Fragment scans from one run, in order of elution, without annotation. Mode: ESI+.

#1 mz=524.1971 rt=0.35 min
• 119.048,6
• 123.044,12
• 136.075,84
• 137.078,9
• 147.043,10
• 152.055,9
• 165.054,100
• 166.057,11
• 182.080,100
• 183.083,11

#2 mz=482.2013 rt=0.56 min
• 120.080,100
• 121.084,9
• 131.049,4
• 149.058,4
• 166.084,77
• 167.088,15
• 339.101,3

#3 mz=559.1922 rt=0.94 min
• 146.059,8
• 159.090,3
• 188.069,100
• 189.072,11
• 205.096,26
• 206.099,5

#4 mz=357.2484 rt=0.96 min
• 116.070,4
• 129.102,29
• 130.104,4
• 135.041,14
• 145.028,17
• 163.037,100
• 164.041,14
• 195.028,5

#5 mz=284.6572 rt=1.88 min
• 86.096,11
• 110.070,100
• 111.074,8
• 136.086,45
• 138.063,6
• 148.085,12
• 164.083,6
• 166.060,21
• 178.133,8
• 181.106,27
• 192.077,25
• 193.077,7
• 209.102,46
• 223.155,13

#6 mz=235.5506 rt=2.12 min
• 89.038,14
• 117.034,14
• 124.989,10
• 135.043,45
• 142.999,23
• 145.026,19
• 161.012,18
• 163.038,100
• 164.041,7
• 170.994,8
• 185.009,9
• 187.025,6
• 203.022,8
• 231.015,16

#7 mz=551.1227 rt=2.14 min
• 135.042,4
• 145.026,4
• 163.038,100
• 164.041,13
• 213.007,3
• 231.015,5
• 249.023,4
• 273.029,11
• 374.075,4
• 377.084,5
• 393.047,6
• 405.071,4
• 411.061,9
• 429.069,21

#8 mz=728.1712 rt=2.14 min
• 163.037,35
• 164.041,3
• 355.100,4
• 374.075,5
• 377.083,100
• 378.086,13

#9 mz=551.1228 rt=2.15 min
• 145.027,6
• 163.038,100
• 164.040,11
• 231.014,5
• 237.016,5
• 249.028,6
• 273.031,8
• 374.078,5
• 377.075,5
• 393.045,6
• 411.060,24
• 412.067,6
• 429.071,20
• 430.070,5

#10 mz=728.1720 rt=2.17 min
• 163.038,29
• 215.051,4
• 377.084,100
• 378.086,14

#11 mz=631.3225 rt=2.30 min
• 163.038,9
• 175.118,16
• 177.054,6
• 185.091,7
• 201.104,6
• 213.085,10
• 229.099,6
• 344.130,6
• 499.268,9
• 516.299,100
• 517.300,29
• 518.297,11
• 614.307,6
• 631.323,86

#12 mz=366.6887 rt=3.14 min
• 136.061,100
• 137.062,6
• 148.061,56
• 149.065,4
• 204.123,53
• 205.126,7

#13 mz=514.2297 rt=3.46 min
• 120.084,3
• 135.041,7
• 136.075,24
• 141.059,4
• 145.028,10
• 152.032,3
• 163.037,100
• 164.042,13
• 169.058,6
• 186.088,10
• 234.986,3
• 301.073,9
• 329.147,3
• 372.996,3

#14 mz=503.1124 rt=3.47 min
• 127.037,10
• 151.039,10
• 163.037,100
• 164.042,12
• 201.007,9
• 219.015,14
• 237.027,20
• 279.033,10
• 357.029,11
• 375.040,26
• 376.038,13
• 393.048,51
• 399.054,14
• 417.052,9

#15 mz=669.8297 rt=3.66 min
• 159.090,28
• 175.115,21
• 235.142,100
• 236.146,19
• 263.138,35
• 265.153,88
• 293.149,27
• 516.290,23
• 546.780,38
• 547.285,38
• 561.789,45
• 562.290,37
• 644.346,72
• 645.349,33

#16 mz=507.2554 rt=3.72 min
• 86.096,11
• 130.064,13
• 132.079,11
• 157.133,32
• 158.091,7
• 159.090,100
• 160.093,11
• 170.059,25
• 175.118,13
• 227.080,8
• 244.107,10
• 385.218,6
• 407.203,20
• 407.704,8

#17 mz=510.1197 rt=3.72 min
• 86.096,11
• 130.064,14
• 132.079,12
• 157.132,29
• 158.091,7
• 159.090,100
• 160.094,12
• 170.059,25
• 175.118,12
• 227.080,7
• 244.107,10
• 385.219,6
• 407.203,14
• 407.704,8

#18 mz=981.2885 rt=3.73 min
• 145.027,4
• 151.037,34
• 163.038,4
• 177.054,100
• 178.056,15
• 301.069,22
• 302.069,7
• 319.080,73
• 320.083,9
• 321.096,8
• 339.105,13
• 463.125,7
• 527.254,4
• 639.163,4

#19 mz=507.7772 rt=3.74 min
• 86.096,14
• 130.064,14
• 132.079,13
• 157.132,27
• 158.091,7
• 159.090,100
• 160.093,12
• 170.059,25
• 175.118,12
• 227.080,7
• 229.091,6
• 244.106,9
• 385.219,6
• 407.203,12

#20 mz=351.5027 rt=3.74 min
• 86.099,7
• 120.081,5
• 130.064,100
• 131.067,7
• 143.118,4
• 157.132,4
• 170.058,13
• 175.117,5
• 248.094,6
• 264.116,6
• 276.124,5
• 312.133,13
• 326.132,4
• 341.147,4

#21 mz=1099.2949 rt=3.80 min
• 301.070,100
• 302.073,16
• 463.123,24
• 464.127,6
• 937.241,19
• 938.245,9
• 1099.295,15

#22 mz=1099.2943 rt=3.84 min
• 287.053,4
• 301.069,100
• 302.073,18
• 463.123,23
• 464.128,5
• 937.242,15
• 938.246,8
• 1099.293,11

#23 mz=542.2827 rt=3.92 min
• 133.059,13
• 135.044,12
• 137.057,7
• 145.026,8
• 163.038,100
• 164.040,14
• 185.017,11
• 219.104,6
• 359.072,13
• 377.084,61
• 378.084,12
• 378.989,7
• 539.116,44
• 540.116,23

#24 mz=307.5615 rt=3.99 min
• 124.991,8
• 135.040,30
• 137.060,5
• 145.025,13
• 161.010,7
• 163.037,100
• 164.042,11
• 185.007,6
• 200.986,7
• 218.995,7
• 237.005,19
• 252.977,7
• 255.017,20
• 273.026,24

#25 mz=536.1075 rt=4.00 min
• 135.043,9
• 145.027,15
• 163.038,100
• 164.041,12
• 185.018,7
• 215.053,9
• 237.004,6
• 255.018,13
• 273.026,16
• 359.073,6
• 377.083,36
• 411.060,9
• 429.072,7
• 521.103,6

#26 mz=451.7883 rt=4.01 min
• 72.082,13
• 120.079,100
• 121.083,9
• 129.101,38
• 163.037,8
• 171.112,9
• 177.052,7
• 181.098,16
• 201.124,9
• 217.153,9
• 219.149,23
• 226.152,8
• 247.142,11
• 280.167,8

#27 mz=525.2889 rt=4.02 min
• 120.081,100
• 121.083,13
• 129.101,61
• 136.075,16
• 150.056,14
• 171.112,16
• 199.108,21
• 217.081,11
• 219.148,85
• 220.150,12
• 247.143,35
• 314.137,19
• 463.186,62
• 464.188,14

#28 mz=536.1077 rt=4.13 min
• 120.081,6
• 135.043,9
• 139.039,6
• 145.028,10
• 163.038,100
• 164.040,13
• 177.053,5
• 185.018,7
• 197.039,6
• 255.017,9
• 273.026,11
• 359.075,8
• 377.084,34
• 393.044,7

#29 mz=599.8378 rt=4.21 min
• 130.063,9
• 132.080,11
• 157.133,29
• 159.090,100
• 160.094,8
• 163.039,17
• 170.059,13
• 177.054,11
• 185.124,9
• 244.107,11
• 270.120,7
• 315.144,8
• 499.264,13
• 507.776,10

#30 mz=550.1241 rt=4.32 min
• 145.027,44
• 149.059,8
• 163.037,33
• 177.053,100
• 178.057,9
• 199.036,17
• 215.050,12
• 255.018,8
• 273.023,8
• 287.042,10
• 377.083,36
• 391.100,29
• 411.057,8
• 429.069,10

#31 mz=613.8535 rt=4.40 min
• 130.064,14
• 132.080,7
• 157.132,29
• 159.090,100
• 160.093,13
• 170.059,19
• 185.128,8
• 227.080,7
• 244.107,17
• 315.144,11
• 428.228,9
• 513.281,16
• 513.781,12
• 521.792,11

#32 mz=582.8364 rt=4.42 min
• 120.080,100
• 121.083,8
• 129.100,35
• 163.039,9
• 199.108,7
• 219.148,84
• 220.150,13
• 247.142,50
• 248.146,7
• 314.134,5
• 394.209,6
• 431.213,34
• 432.216,9
• 559.308,14

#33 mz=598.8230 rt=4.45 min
• 120.080,100
• 121.082,7
• 129.101,37
• 177.053,7
• 199.107,8
• 219.148,91
• 220.150,14
• 242.186,16
• 247.142,56
• 248.147,9
• 265.088,7
• 314.134,9
• 463.186,26
• 591.281,12

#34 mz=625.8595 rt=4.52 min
• 455.988,3
• 477.990,5
• 478.991,4
• 540.008,8
• 541.008,10
• 559.020,3
• 622.029,35
• 623.032,100
• 624.035,18

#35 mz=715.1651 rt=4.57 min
• 163.038,28
• 177.053,27
• 313.060,7
• 341.066,13
• 359.075,31
• 377.085,18
• 493.109,18
• 494.115,10
• 521.105,100
• 522.105,25
• 539.118,43
• 540.116,18
• 553.128,14
• 715.168,54

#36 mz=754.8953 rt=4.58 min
• 129.101,43
• 143.080,27
• 171.075,26
• 188.102,54
• 216.096,38
• 217.132,81
• 245.127,100
• 247.142,47
• 344.196,60
• 463.185,68
• 591.281,43
• 647.349,70
• 647.850,57
• 648.353,27

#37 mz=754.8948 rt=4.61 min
• 129.102,43
• 188.102,51
• 216.097,33
• 217.133,74
• 219.149,30
• 242.185,29
• 245.127,100
• 247.142,56
• 344.195,62
• 463.185,56
• 491.264,33
• 591.280,43
• 647.349,41
• 647.850,38

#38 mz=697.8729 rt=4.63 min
• 120.080,7
• 145.027,20
• 163.037,71
• 164.039,7
• 169.129,8
• 171.111,5
• 177.054,100
• 178.058,20
• 179.066,8
• 217.131,6
• 245.125,8
• 346.180,6
• 521.096,5
• 539.109,10

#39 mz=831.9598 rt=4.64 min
• 129.101,42
• 201.122,29
• 202.080,29
• 217.132,30
• 242.185,30
• 245.128,47
• 247.142,35
• 315.165,30
• 344.196,47
• 402.198,50
• 431.214,100
• 491.266,31
• 559.308,88
• 831.959,74

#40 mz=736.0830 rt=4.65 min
• 120.079,35
• 129.101,68
• 217.132,64
• 219.148,40
• 242.186,32
• 245.128,51
• 247.142,79
• 314.135,25
• 344.196,27
• 431.214,100
• 463.755,47
• 559.308,58
• 656.413,33
• 672.393,35

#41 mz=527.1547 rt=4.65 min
• 120.080,15
• 145.026,30
• 163.038,17
• 177.053,100
• 178.054,14
• 219.147,8
• 247.144,6
• 279.164,4
• 333.096,18
• 509.275,6
• 525.309,5

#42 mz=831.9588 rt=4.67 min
• 129.101,46
• 201.122,33
• 202.080,32
• 217.131,36
• 242.185,37
• 245.127,53
• 247.143,52
• 315.163,33
• 344.195,59
• 402.196,50
• 431.214,100
• 491.265,35
• 559.310,76
• 831.957,71

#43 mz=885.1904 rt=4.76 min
• 136.075,64
• 159.090,42
• 169.132,23
• 189.087,23
• 197.127,23
• 217.081,49
• 318.128,31
• 425.237,22
• 516.288,28
• 587.329,28
• 644.348,100
• 645.349,35
• 830.428,76
• 831.432,35

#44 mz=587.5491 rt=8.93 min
• 587.548,100

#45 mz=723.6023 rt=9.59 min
• 595.472,1
• 596.476,1
• 622.496,1
• 723.602,100

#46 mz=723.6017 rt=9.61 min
• 120.965,2
• 127.013,2
• 259.204,2
• 337.274,4
• 577.507,2
• 579.519,2
• 595.472,9
• 596.472,3
• 600.507,4
• 601.514,2
• 622.489,5
• 623.500,2
• 720.467,5
• 723.602,100

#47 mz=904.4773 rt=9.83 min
• 303.982,6
• 305.979,100
• 306.979,14
• 307.983,3
• 600.512,3
• 738.513,4
• 904.475,49

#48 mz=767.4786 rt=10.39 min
• 109.098,4
• 170.975,4
• 195.001,100
• 196.005,4
• 323.197,4
• 337.269,4
• 489.235,4
• 573.490,27
• 574.494,8
• 595.467,8
• 599.503,9
• 627.536,31
• 628.535,10
• 767.469,65

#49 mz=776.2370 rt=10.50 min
• 184.071,100
• 223.064,26
• 225.043,11
• 281.051,16
• 285.009,16
• 299.060,29
• 300.062,11
• 355.068,62
• 356.070,30
• 357.067,20
• 359.027,27
• 371.104,15
• 429.091,12
• 600.510,14

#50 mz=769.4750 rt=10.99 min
• 95.083,2
• 121.100,2
• 170.979,3
• 195.001,24
• 325.210,10
• 467.252,6
• 489.231,11
• 573.487,8
• 574.484,3
• 595.465,4
• 599.505,10
• 600.516,4
• 767.479,10
• 769.475,100

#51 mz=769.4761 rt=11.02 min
• 170.980,3
• 195.001,31
• 325.210,13
• 326.210,3
• 467.251,9
• 468.257,3
• 489.236,11
• 490.240,2
• 573.488,7
• 596.470,2
• 599.501,8
• 600.508,4
• 767.479,8
• 769.475,100

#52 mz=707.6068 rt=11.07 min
• 148.993,1
• 581.453,1
• 705.493,1
• 705.589,2
• 707.606,100

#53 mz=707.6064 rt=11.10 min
• 148.999,1
• 705.477,1
• 705.589,10
• 707.607,100

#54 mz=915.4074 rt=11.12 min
• 148.996,38
• 467.250,6
• 599.503,17
• 600.498,6
• 621.486,44
• 622.490,15
• 623.495,3
• 745.473,3
• 747.492,100
• 748.497,45
• 749.503,11
• 769.481,9
• 770.473,4

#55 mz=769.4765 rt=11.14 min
• 170.978,6
• 195.001,18
• 325.212,13
• 326.211,3
• 467.253,12
• 468.258,4
• 489.235,15
• 490.239,4
• 573.485,4
• 595.468,2
• 599.504,6
• 600.507,2
• 767.469,6
• 769.476,100

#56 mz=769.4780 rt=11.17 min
• 170.978,2
• 195.001,15
• 325.210,12
• 326.215,2
• 337.276,2
• 467.251,9
• 468.254,3
• 489.234,11
• 490.239,4
• 573.483,3
• 599.502,5
• 600.510,2
• 767.476,5
• 769.477,100

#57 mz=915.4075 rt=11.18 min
• 148.997,33
• 467.251,8
• 599.502,12
• 600.507,5
• 621.485,40
• 622.490,18
• 623.491,4
• 745.479,6
• 747.495,100
• 748.497,52
• 749.506,13
• 769.470,6
• 770.481,4

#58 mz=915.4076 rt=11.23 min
• 148.996,35
• 167.009,4
• 467.252,6
• 599.498,13
• 600.511,9
• 621.486,37
• 622.488,16
• 623.496,5
• 745.478,5
• 747.493,100
• 748.496,44
• 749.501,16
• 769.478,12
• 770.480,4

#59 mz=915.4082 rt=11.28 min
• 148.997,34
• 167.006,3
• 467.255,9
• 599.502,17
• 600.507,7
• 621.486,33
• 622.488,19
• 623.487,6
• 747.493,100
• 748.498,39
• 749.500,12
• 769.476,6
• 770.478,5

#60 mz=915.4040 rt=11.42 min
• 148.995,32
• 167.007,7
• 467.256,4
• 599.502,15
• 600.512,9
• 621.487,37
• 622.488,16
• 623.491,5
• 745.472,4
• 747.495,100
• 748.499,51
• 749.500,7
• 769.472,12
• 770.478,7

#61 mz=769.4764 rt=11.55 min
• 170.978,4
• 195.002,3
• 325.210,16
• 326.214,3
• 433.208,1
• 467.254,9
• 468.256,4
• 469.271,1
• 489.236,15
• 490.236,4
• 595.472,1
• 599.507,1
• 767.475,3
• 769.477,100

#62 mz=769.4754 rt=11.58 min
• 170.978,5
• 195.001,3
• 325.211,17
• 326.213,3
• 433.208,2
• 467.253,12
• 468.259,2
• 469.259,1
• 489.235,11
• 490.240,3
• 491.240,1
• 599.505,1
• 767.474,1
• 769.477,100

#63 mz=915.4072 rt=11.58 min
• 148.997,27
• 167.003,5
• 467.253,7
• 599.504,12
• 600.507,6
• 621.487,36
• 622.489,18
• 743.457,3
• 745.479,5
• 747.494,100
• 748.496,45
• 749.506,11
• 769.476,14

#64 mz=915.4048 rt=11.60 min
• 148.996,37
• 467.247,7
• 599.506,11
• 600.506,6
• 621.485,38
• 622.488,20
• 623.490,4
• 747.492,100
• 748.497,39
• 749.500,11
• 769.480,11
• 770.479,8
• 869.402,4

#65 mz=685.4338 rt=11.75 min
• 685.436,100

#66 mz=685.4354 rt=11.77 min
• 685.436,100

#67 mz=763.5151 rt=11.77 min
• 101.071,100
• 102.073,11
• 170.976,3
• 194.999,4
• 325.212,12
• 467.251,5
• 489.236,5
• 573.485,3

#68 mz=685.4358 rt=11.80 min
• 685.436,100

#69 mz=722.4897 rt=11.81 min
• 148.997,7
• 337.273,4
• 495.265,10
• 551.328,13
• 552.331,4
• 599.502,25
• 600.507,7
• 607.389,13
• 608.397,5
• 663.455,7
• 664.457,4
• 685.436,100
• 686.440,27

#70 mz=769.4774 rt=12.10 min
• 170.979,5
• 195.000,1
• 325.211,15
• 326.216,3
• 433.205,2
• 467.252,10
• 468.256,3
• 489.235,13
• 490.235,3
• 491.242,1
• 507.243,1
• 599.504,1
• 767.465,1
• 769.477,100

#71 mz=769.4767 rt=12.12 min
• 124.935,1
• 170.979,4
• 195.001,2
• 325.210,13
• 326.217,3
• 433.203,1
• 467.250,10
• 468.253,3
• 489.235,13
• 490.241,3
• 491.244,1
• 767.467,1
• 769.477,100

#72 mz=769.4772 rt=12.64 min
• 124.937,1
• 170.977,5
• 195.001,1
• 325.210,15
• 326.214,3
• 433.207,2
• 434.212,1
• 467.252,10
• 468.255,3
• 489.233,14
• 490.235,4
• 741.449,1
• 767.473,1
• 769.476,100

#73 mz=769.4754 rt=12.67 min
• 170.978,4
• 195.006,1
• 325.210,13
• 326.215,4
• 433.211,1
• 461.207,1
• 467.251,11
• 468.257,3
• 469.262,1
• 489.233,12
• 490.236,3
• 767.459,2
• 767.546,1
• 769.476,100

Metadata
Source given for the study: food metagenome
MS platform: maXis
This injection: setting: solid material, frozen; food category: food_source_plant; extract: ethanol-water (19:1); method: C18 reverse phase UHPLC, ESI positive, Bruker maXis impact HD; material: Sweet_potato_baked_peel_eaten_fat_added_in_cooking
Title: GFOP - Food - Beverage - Data set 1
Tags: GFOP, Food, Beverage, FoodOmics, untargeted metabolomics
